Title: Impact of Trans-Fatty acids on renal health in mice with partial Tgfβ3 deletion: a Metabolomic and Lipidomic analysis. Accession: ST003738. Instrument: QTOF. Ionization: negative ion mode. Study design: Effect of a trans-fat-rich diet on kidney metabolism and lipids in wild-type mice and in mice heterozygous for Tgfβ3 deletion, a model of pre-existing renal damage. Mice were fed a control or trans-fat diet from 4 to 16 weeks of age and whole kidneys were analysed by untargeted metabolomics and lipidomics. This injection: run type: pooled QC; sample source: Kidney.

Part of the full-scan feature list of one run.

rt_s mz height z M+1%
1941 666.840 1.9e3 - -
1941 466.874 1.2e3 - -
1941 430.929 1.2e3 - -
1941 311.200 9.4e2 - -
1942 160.893 3.5e3 - -
1942 188.946 1.2e3 - -
1942 464.878 1.0e3 - -
1942 353.926 1.0e3 - -
1943 634.889 9.4e2 - -
1944 650.867 2.4e3 - -
1945 870.800 1.1e3 - -
1946 968.004 3.4e3 - -
1946 786.840 1.5e3 - -
1946 600.853 1.1e3 - -
1947 398.886 2.0e3 - -
1947 530.865 1.5e3 - -
1947 922.812 9.5e2 - -
1948 514.893 2.6e3 - -
1948 668.839 1.0e3 - -
1948 498.915 8.9e2 - -
1949 582.880 3.0e3 - -
1949 206.942 1.4e3 - -
1950 174.998 1.1e3 - -
1950 113.989 9.2e2 - -
1951 566.902 1.2e3 - -
1951 148.917 1.1e3 - -
1952 200.941 1.5e3 - -
1953 362.942 2.4e3 - -
1954 188.949 1.2e3 - -
1954 1019.955 9.7e2 - -
1955 224.997 1.0e3 - -
1956 660.822 1.1e3 - -
1956 588.975 9.7e2 - -
1956 191.931 9.0e2 - -
1957 462.878 2.0e3 - -
1957 460.984 1.7e3 - -
1957 144.943 1.5e3 - -
1957 322.887 1.2e3 - -
1957 796.796 1.1e3 - -
1957 147.940 9.5e2 - -
